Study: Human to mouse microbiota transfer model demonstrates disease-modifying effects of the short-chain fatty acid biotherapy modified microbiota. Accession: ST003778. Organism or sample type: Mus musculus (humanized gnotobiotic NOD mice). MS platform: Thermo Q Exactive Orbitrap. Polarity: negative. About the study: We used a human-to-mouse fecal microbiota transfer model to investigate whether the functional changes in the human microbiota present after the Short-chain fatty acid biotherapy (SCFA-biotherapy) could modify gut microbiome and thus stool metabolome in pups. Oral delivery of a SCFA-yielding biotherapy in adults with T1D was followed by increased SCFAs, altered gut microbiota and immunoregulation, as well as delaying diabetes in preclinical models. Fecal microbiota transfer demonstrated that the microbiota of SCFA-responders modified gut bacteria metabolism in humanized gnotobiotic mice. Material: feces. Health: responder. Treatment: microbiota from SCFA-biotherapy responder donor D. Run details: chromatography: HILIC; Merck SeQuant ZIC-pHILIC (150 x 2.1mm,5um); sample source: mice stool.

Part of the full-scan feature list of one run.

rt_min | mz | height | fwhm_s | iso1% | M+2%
14.98 | 236.0232 | 3.5e5 | 18 | - | -
14.98 | 344.1104 | 2.5e5 | 17 | - | -
15.00 | 196.0614 | 7.1e5 | 23 | - | -
15.00 | 207.0509 | 6.5e5 | 37 | - | -
15.00 | 272.1448 | 4.9e5 | 15 | - | -
15.00 | 173.0929 | 4.7e5 | 15 | - | -
15.00 | 464.2144 | 3.7e5 | 10 | - | -
15.00 | 417.2349 | 2.9e5 | 12 | - | -
15.01 | 306.1195 | 4.8e5 | 27 | - | -
15.01 | 391.1718 | 2.8e5 | 17 | - | -
15.03 | 327.0932 | 1.4e6 | 19 | - | -
15.03 | 188.1038 | 4.6e5 | 14 | - | -
15.04 | 124.0401 | 2.2e6 | 22 | - | -
15.04 | 152.0725 | 1.1e6 | 12 | - | -
15.04 | 227.0390 | 6.9e5 | 19 | - | -
15.04 | 283.1048 | 3.8e5 | 20 | - | -
15.04 | 329.1344 | 2.6e5 | 16 | - | -
15.04 | 168.0524 | 2.5e5 | 22 | - | -
15.04 | 451.1930 | 2.5e5 | 100 | - | -
15.06 | 119.0348 | 2.2e6 | 48 | - | -
15.06 | 199.0247 | 8.0e5 | 30 | - | -
15.06 | 167.0437 | 6.0e5 | 15 | - | -
15.06 | 218.0396 | 4.5e5 | 17 | - | -
15.06 | 240.0920 | 3.5e5 | 9 | - | -
15.06 | 240.0183 | 3.4e5 | 20 | - | -
15.06 | 387.1149 | 3.4e5 | 63 | - | -
15.06 | 94.0296 | 3.3e5 | 18 | - | -
15.06 | 144.0778 | 3.0e5 | 15 | - | -
15.06 | 240.0716 | 3.0e5 | 10 | - | -
15.06 | 314.0870 | 2.9e5 | 21 | - | -
15.07 | 180.0594 | 8.1e5 | 26 | - | -
15.07 | 266.0887 | 7.6e5 | 19 | - | -
15.07 | 201.0388 | 6.6e5 | 64 | - | -
15.07 | 127.0512 | 4.9e5 | 16 | - | -
15.07 | 213.0404 | 4.8e5 | 41 | - | -
15.07 | 87.0085 | 4.4e5 | 26 | - | -
15.07 | 153.0168 | 4.4e5 | 22 | - | -
15.07 | 302.0552 | 4.3e5 | 22 | - | -
15.07 | 125.0243 | 3.5e5 | 75 | - | -
15.07 | 85.0293 | 2.8e5 | 23 | - | -
15.09 | 143.0349 | 1.8e6 | 23 | 9 | -
15.09 | 325.1254 | 6.7e5 | 11 | - | -
15.09 | 149.0453 | 6.7e5 | 53 | - | -
15.09 | 269.0886 | 3.9e5 | 23 | - | -
15.09 | 377.0850 | 3.0e5 | 16 | - | -
15.10 | 101.0243 | 2.5e6 | 52 | - | -
15.10 | 160.0614 | 1.4e6 | 22 | - | -
15.10 | 141.0167 | 9.6e5 | 21 | - | -
15.10 | 343.9945 | 7.1e5 | 48 | - | -
15.12 | 359.1198 | 1.6e6 | 14 | 14 | -
15.12 | 229.0352 | 8.0e5 | 26 | - | -
15.12 | 363.0905 | 5.2e5 | 20 | - | -
15.13 | 175.0248 | 1.1e6 | 23 | - | -
15.13 | 191.0560 | 1.0e6 | 36 | - | -
15.13 | 247.0934 | 7.0e5 | 28 | - | -
15.13 | 378.1042 | 4.1e5 | 16 | - | -
15.13 | 381.1016 | 4.0e5 | 16 | - | -
15.13 | 401.1554 | 3.4e5 | 22 | - | -
15.13 | 162.0408 | 3.2e5 | 16 | - | -
15.15 | 260.1250 | 1.9e6 | 13 | - | -
15.15 | 357.1418 | 5.2e5 | 22 | - | -
15.16 | 241.0939 | 7.1e5 | 17 | - | -
15.16 | 332.1462 | 7.1e5 | 34 | - | -
15.16 | 474.1460 | 6.7e5 | 15 | - | -
15.16 | 236.0775 | 5.5e5 | 24 | - | -
15.16 | 312.0938 | 5.1e5 | 14 | - | -
15.16 | 163.0248 | 4.6e5 | 17 | - | -
15.16 | 423.1188 | 3.6e5 | 19 | - | -
15.18 | 243.0179 | 6.4e5 | 61 | - | -
15.18 | 340.1107 | 6.4e5 | 14 | - | -
15.18 | 211.0014 | 4.5e5 | 24 | - | -
15.18 | 313.1516 | 3.4e5 | 16 | - | -
15.18 | 338.0887 | 2.9e5 | 22 | - | -
15.19 | 265.0564 | 2.5e6 | 15 | 8 | -
15.19 | 373.1598 | 6.4e5 | 17 | - | -
15.19 | 310.0688 | 4.3e5 | 16 | 24 | -
15.19 | 185.0455 | 3.6e5 | 32 | - | -
15.19 | 286.0785 | 3.1e5 | 22 | - | -
15.19 | 354.9936 | 3.0e5 | 15 | - | -
15.21 | 316.1151 | 8.0e5 | 36 | - | -
15.21 | 284.0445 | 7.2e5 | 32 | - | -
15.21 | 352.9969 | 5.2e5 | 15 | - | -
15.21 | 218.0299 | 4.4e5 | 14 | - | -
15.21 | 286.0930 | 4.1e5 | 30 | - | -
15.21 | 318.0825 | 3.3e5 | 19 | - | -
15.21 | 132.0187 | 2.6e5 | 10 | - | -
15.22 | 245.0666 | 7.5e5 | 23 | - | -
15.22 | 239.0670 | 4.6e5 | 17 | - | -
15.22 | 114.0196 | 3.8e5 | 25 | - | -
15.22 | 369.2139 | 2.6e5 | 11 | - | -
15.24 | 115.0035 | 9.7e5 | 21 | - | -
15.24 | 189.0404 | 4.9e5 | 28 | - | -
15.24 | 451.1666 | 2.6e5 | 10 | - | -
15.25 | 171.0063 | 2.4e6 | 16 | 10 | -
15.25 | 154.0121 | 1.8e6 | 16 | - | -
15.25 | 229.0465 | 8.5e5 | 20 | - | -
15.25 | 374.1687 | 8.4e5 | 18 | - | -
15.25 | 157.0141 | 4.5e5 | 20 | - | -
15.25 | 169.0506 | 2.6e5 | 23 | - | -
15.27 | 171.0298 | 1.3e6 | 23 | 11 | -
15.27 | 190.0719 | 3.5e5 | 14 | - | -
15.27 | 187.9876 | 3.3e5 | 16 | - | -
15.27 | 229.0118 | 3.0e5 | 15 | - | -
15.27 | 132.0481 | 2.5e5 | 12 | - | -
15.29 | 159.0298 | 1.3e6 | 21 | - | -
15.29 | 169.9860 | 7.9e5 | 15 | - | -
15.29 | 266.0774 | 4.6e5 | 14 | - | -
15.30 | 142.0509 | 9.4e5 | 36 | - | -
15.30 | 265.0757 | 6.6e5 | 16 | - | -
15.30 | 193.0175 | 4.4e5 | 20 | - | -
15.30 | 115.0400 | 4.0e5 | 24 | - | -
15.30 | 329.1110 | 3.1e5 | 17 | - | -
15.30 | 187.0247 | 2.7e5 | 34 | - | -
15.30 | 132.0195 | 2.6e5 | 7 | - | -
15.32 | 282.0646 | 5.0e5 | 16 | 26 | -
15.32 | 334.0333 | 2.7e5 | 15 | - | -
15.33 | 218.0127 | 2.7e6 | 20 | 9 | -
15.33 | 246.0440 | 2.4e6 | 20 | - | -
15.33 | 289.1406 | 4.6e5 | 32 | - | -
15.33 | 251.0230 | 3.0e5 | 26 | - | -
15.35 | 198.0407 | 4.3e5 | 20 | - | -
15.35 | 190.0509 | 3.2e5 | 23 | - | -
15.35 | 194.0317 | 3.1e5 | 21 | - | -
15.36 | 230.0304 | 1.5e6 | 16 | 8 | -
15.36 | 185.0567 | 3.5e5 | 14 | - | -
15.36 | 124.0224 | 2.6e5 | 10 | - | -
15.38 | 203.0673 | 1.2e6 | 33 | 10 | -
15.38 | 336.0934 | 1.0e6 | 30 | - | -
15.38 | 323.0280 | 6.4e5 | 15 | - | -
15.38 | 126.0195 | 2.8e5 | 16 | - | -
15.39 | 217.0828 | 1.9e6 | 23 | 10 | -
15.39 | 224.0233 | 1.6e6 | 16 | - | -
15.39 | 200.0676 | 7.0e5 | 16 | - | -
15.39 | 137.0536 | 6.6e5 | 16 | - | -
15.39 | 258.1093 | 2.8e5 | 12 | - | -
15.39 | 486.5922 | 2.7e5 | 23 | - | -
15.39 | 424.1501 | 2.5e5 | 11 | - | -
15.41 | 264.1087 | 8.9e5 | 18 | 11 | -
15.42 | 243.0509 | 1.4e6 | 19 | - | -
15.42 | 304.0701 | 1.1e6 | 16 | - | -
15.42 | 202.0355 | 6.0e5 | 18 | - | -
15.42 | 347.0031 | 3.1e5 | 13 | - | -
15.42 | 973.1869 | 3.0e5 | 19 | - | -
15.42 | 408.0960 | 3.0e5 | 19 | - | -
15.44 | 402.1032 | 5.3e5 | 22 | 27 | -
15.44 | 274.0555 | 4.8e5 | 18 | - | -
15.44 | 301.0785 | 4.2e5 | 55 | - | -
15.44 | 317.1103 | 3.2e5 | 27 | - | -
15.45 | 405.0710 | 8.7e5 | 16 | 14 | -
15.45 | 166.0145 | 7.6e5 | 16 | - | -
15.45 | 146.0822 | 7.3e5 | 14 | - | -
15.45 | 247.0465 | 5.6e5 | 27 | - | -
15.45 | 301.1170 | 3.7e5 | 14 | - | -
15.45 | 504.1643 | 3.4e5 | 26 | - | -
15.45 | 122.0247 | 3.1e5 | 21 | - | -
15.45 | 217.0291 | 2.6e5 | 14 | - | -
15.47 | 90.9713 | 1.3e6 | 38 | - | -
15.47 | 258.0384 | 1.2e6 | 15 | - | -
15.47 | 244.0458 | 9.2e5 | 18 | - | -
15.47 | 259.0458 | 7.6e5 | 23 | - | -
15.47 | 182.0458 | 7.2e5 | 18 | - | -
15.47 | 285.1206 | 6.0e5 | 24 | - | -
15.47 | 293.0998 | 5.1e5 | 16 | - | -
15.47 | 249.0219 | 3.8e5 | 15 | - | -
15.48 | 300.0843 | 1.5e6 | 22 | - | -
15.48 | 203.1036 | 6.0e5 | 16 | - | -
15.48 | 356.0990 | 5.7e5 | 17 | - | -
15.48 | 466.1231 | 5.3e5 | 16 | 28 | -
15.48 | 486.0906 | 5.2e5 | 23 | - | -
15.48 | 163.9998 | 4.9e5 | 20 | - | -
15.48 | 576.3430 | 4.5e5 | 17 | - | -
15.48 | 125.0064 | 3.2e5 | 14 | - | -
15.48 | 413.1306 | 3.0e5 | 24 | - | -
15.50 | 206.9967 | 6.7e5 | 22 | - | -
15.50 | 337.0938 | 5.9e5 | 20 | - | -
15.51 | 260.0888 | 6.7e5 | 24 | - | -
15.51 | 420.1345 | 4.1e5 | 17 | 33 | -
15.51 | 207.9898 | 2.6e5 | 18 | - | -
15.53 | 223.9635 | 3.9e5 | 16 | - | -
15.53 | 165.0556 | 3.5e5 | 26 | - | -
15.54 | 179.9738 | 2.7e5 | 16 | - | -
15.54 | 293.0453 | 2.6e5 | 13 | - | -
15.56 | 557.1885 | 1.5e6 | 16 | 27 | -
15.56 | 320.1178 | 6.6e5 | 15 | - | -
15.56 | 272.0771 | 5.0e5 | 29 | - | -
15.56 | 270.0616 | 4.0e5 | 15 | - | -
15.56 | 159.0537 | 2.7e5 | 14 | - | -
15.57 | 419.1305 | 2.2e6 | 23 | - | -
15.57 | 252.0545 | 6.6e5 | 31 | - | -
15.57 | 208.0284 | 3.5e5 | 16 | - | -
15.59 | 281.1255 | 9.5e5 | 15 | 15 | -
15.59 | 366.0497 | 5.3e5 | 21 | - | -
15.59 | 189.0516 | 3.1e5 | 16 | - | -
15.59 | 264.0514 | 2.9e5 | 21 | - | -
15.61 | 182.0128 | 2.5e6 | 15 | - | -
15.61 | 270.1208 | 6.2e5 | 18 | - | -
15.61 | 171.0410 | 5.7e5 | 16 | - | -
15.61 | 117.0341 | 4.3e5 | 5 | - | -
15.61 | 275.1248 | 4.0e5 | 21 | - | -
15.61 | 258.1293 | 3.2e5 | 16 | - | -
